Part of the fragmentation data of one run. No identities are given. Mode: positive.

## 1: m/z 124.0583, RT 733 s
```
- 83.0254 : 2854
- 84.0280 : 484
- 93.0216 : 235
- 95.0286 : 543
- 97.0438 : 268
- 106.0335 : 417
- 107.0307 : 1203
- 108.0327 : 285
- 109.0466 : 414
- 122.0648 : 967
- 124.0582 : 9999
```

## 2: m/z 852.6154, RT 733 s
```
- 85.0673 : 773
- 99.0834 : 549
- 113.1041 : 711
- 155.1555 : 769
- 158.9406 : 734
- 184.0517 : 2186
- 200.9310 : 927
- 226.9342 : 2340
- 242.9214 : 723
- 310.9142 : 1251
- 362.9193 : 1010
- 378.9067 : 1597
- 379.9106 : 561
- 428.3109 : 923
- 446.8975 : 950
- 447.8965 : 817
- 514.8867 : 615
- 665.5900 : 572
- 667.6025 : 9999
- 668.6061 : 4904
- 669.6133 : 1301
- 689.4927 : 594
```

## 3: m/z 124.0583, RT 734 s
```
- 65.9968 : 858
- 83.0252 : 4499
- 84.0448 : 472
- 101.9165 : 518
- 107.0290 : 1780
- 122.0672 : 818
- 124.0581 : 9999
```

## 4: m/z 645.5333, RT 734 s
```
- 95.0523 : 383
- 97.0677 : 468
- 121.0722 : 433
- 135.0913 : 395
- 256.2474 : 607
- 262.2391 : 4006
- 263.2430 : 796
- 264.2541 : 6982
- 265.2566 : 1317
- 280.2498 : 4091
- 281.2526 : 966
- 500.4799 : 6049
- 501.4850 : 2248
- 502.4945 : 8979
- 503.4983 : 3552
- 504.5006 : 566
- 518.4896 : 5585
- 519.4941 : 1937
- 520.5059 : 9999
- 521.5085 : 3518
- 522.5128 : 644
- 627.5211 : 337
```

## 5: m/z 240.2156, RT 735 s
```
- 69.0330 : 642
- 83.0507 : 731
- 100.0805 : 1478
- 111.0861 : 454
- 114.0972 : 410
- 128.1142 : 498
- 197.1891 : 410
- 198.2015 : 9999
- 199.2024 : 1240
- 240.2132 : 1949
```

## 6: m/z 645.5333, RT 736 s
```
- 109.0709 : 382
- 121.0721 : 389
- 126.0031 : 475
- 247.2274 : 391
- 256.2489 : 582
- 262.2386 : 3452
- 263.2413 : 871
- 264.2538 : 7675
- 265.2565 : 1296
- 280.2501 : 4216
- 281.2531 : 1114
- 500.4788 : 6669
- 501.4831 : 2306
- 502.4952 : 9999
- 503.4975 : 3703
- 504.5007 : 564
- 518.4912 : 5888
- 519.4941 : 2199
- 520.5054 : 9901
- 521.5088 : 3620
- 522.5153 : 665
- 627.5240 : 375
```

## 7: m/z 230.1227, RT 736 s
```
- 82.0325 : 265
- 100.9250 : 864
- 101.9277 : 278
- 107.0290 : 2739
- 116.9225 : 502
- 117.9309 : 700
- 118.9377 : 2632
- 119.9441 : 928
- 120.9356 : 422
- 121.9435 : 252
- 124.0581 : 5859
- 125.0603 : 258
- 128.9338 : 1351
- 132.9208 : 243
- 140.0309 : 403
- 148.0608 : 3476
- 149.0563 : 2386
- 150.9307 : 444
- 172.0656 : 534
- 189.0904 : 1189
- 213.0962 : 373
- 230.1222 : 9999
```

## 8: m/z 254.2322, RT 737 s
```
- 97.0685 : 1058
- 102.9184 : 570
- 115.9339 : 2085
- 118.9571 : 554
- 133.9451 : 936
- 134.8374 : 1050
- 157.0776 : 570
- 192.8566 : 1108
- 202.8517 : 619
- 210.1987 : 643
- 212.2196 : 9999
- 213.2188 : 1653
- 220.8714 : 611
- 230.8667 : 537
- 233.8827 : 790
- 254.2335 : 1994
```

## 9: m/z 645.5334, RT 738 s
```
- 121.0724 : 431
- 262.2381 : 4980
- 263.2398 : 1026
- 264.2538 : 6806
- 265.2571 : 1496
- 266.2574 : 372
- 280.2492 : 4357
- 281.2561 : 958
- 282.2637 : 455
- 500.4802 : 6699
- 501.4826 : 2398
- 502.4954 : 9999
- 503.4995 : 3960
- 504.4980 : 465
- 518.4911 : 6572
- 519.4930 : 2556
- 520.5055 : 8534
- 521.5085 : 3623
- 522.5145 : 532
- 625.5054 : 388
- 627.5181 : 424
- 644.0080 : 364
```

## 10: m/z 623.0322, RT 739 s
```
- 289.9300 : 530
- 331.9429 : 734
- 351.9501 : 452
- 393.9637 : 1750
- 413.9711 : 1016
- 415.9662 : 974
- 455.9824 : 1356
- 457.9804 : 456
- 475.9898 : 1564
- 477.9846 : 2362
- 478.9861 : 421
- 540.0037 : 7448
- 541.0059 : 799
- 558.0150 : 2441
- 623.0321 : 9999
```

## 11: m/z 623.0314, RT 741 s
```
- 269.9224 : 407
- 287.9348 : 388
- 289.9303 : 522
- 331.9437 : 917
- 351.9508 : 647
- 353.9481 : 408
- 393.9626 : 1943
- 413.9693 : 1119
- 415.9663 : 1289
- 455.9811 : 1784
- 457.9797 : 527
- 475.9896 : 1836
- 477.9844 : 3169
- 478.9850 : 356
- 540.0038 : 8607
- 541.0052 : 914
- 558.0139 : 2978
- 559.0193 : 386
- 623.0317 : 9999
```

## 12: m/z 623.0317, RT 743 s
```
- 289.9311 : 499
- 331.9431 : 716
- 351.9499 : 476
- 393.9634 : 1739
- 413.9703 : 815
- 415.9659 : 1112
- 455.9838 : 1252
- 457.9787 : 486
- 475.9889 : 1323
- 477.9854 : 2866
- 540.0037 : 7420
- 541.0085 : 865
- 558.0150 : 2461
- 623.0317 : 9999
```

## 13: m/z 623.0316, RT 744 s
```
- 269.9217 : 393
- 289.9326 : 446
- 290.9134 : 424
- 331.9428 : 876
- 351.9506 : 495
- 393.9633 : 2104
- 413.9702 : 1117
- 415.9655 : 1149
- 455.9821 : 1634
- 457.9765 : 439
- 475.9898 : 1700
- 477.9860 : 3332
- 540.0039 : 8436
- 541.0052 : 998
- 558.0153 : 2818
- 623.0314 : 9999
```

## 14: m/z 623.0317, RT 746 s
```
- 289.9313 : 551
- 331.9417 : 709
- 351.9491 : 595
- 393.9634 : 1526
- 395.9577 : 373
- 413.9697 : 1095
- 415.9661 : 994
- 455.9836 : 1352
- 457.9792 : 466
- 475.9903 : 1556
- 477.9857 : 2993
- 540.0039 : 7184
- 541.0081 : 1035
- 558.0144 : 2443
- 623.0320 : 9999
```

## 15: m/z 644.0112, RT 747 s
```
- 188.8956 : 872
- 214.9013 : 1032
- 230.8698 : 1496
- 232.9111 : 984
- 250.9234 : 960
- 256.8605 : 832
- 264.2518 : 912
- 305.8905 : 720
- 324.1859 : 680
- 325.2016 : 3112
- 326.2071 : 760
- 327.2149 : 1136
- 339.1880 : 736
- 341.1994 : 1335
- 342.1962 : 872
- 500.4785 : 888
- 502.4952 : 1272
- 503.4944 : 776
- 518.4902 : 1352
- 520.5012 : 984
- 521.5071 : 816
- 644.0104 : 9999
```

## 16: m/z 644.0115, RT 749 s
```
- 202.8715 : 740
- 214.8987 : 1815
- 232.8773 : 623
- 246.8480 : 997
- 250.9300 : 1036
- 262.9138 : 638
- 266.8978 : 1075
- 280.2497 : 872
- 302.8162 : 600
- 323.1881 : 732
- 325.2029 : 4594
- 326.2045 : 919
- 327.2181 : 1791
- 336.8731 : 724
- 341.2024 : 3061
- 342.2034 : 1114
- 501.4856 : 919
- 502.4965 : 973
- 503.4943 : 756
- 520.5050 : 631
- 602.0128 : 810
- 644.0159 : 9999
```

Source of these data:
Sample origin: Lobophytum sp.
Acquired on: maXis
Study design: Extracts of soft corals of the genus Lobophytum collected at Sabang Island were profiled by LC-MS/MS for diterpenes (cembranoids) and analysed by molecular networking.
Run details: material: soft coral extract
Title: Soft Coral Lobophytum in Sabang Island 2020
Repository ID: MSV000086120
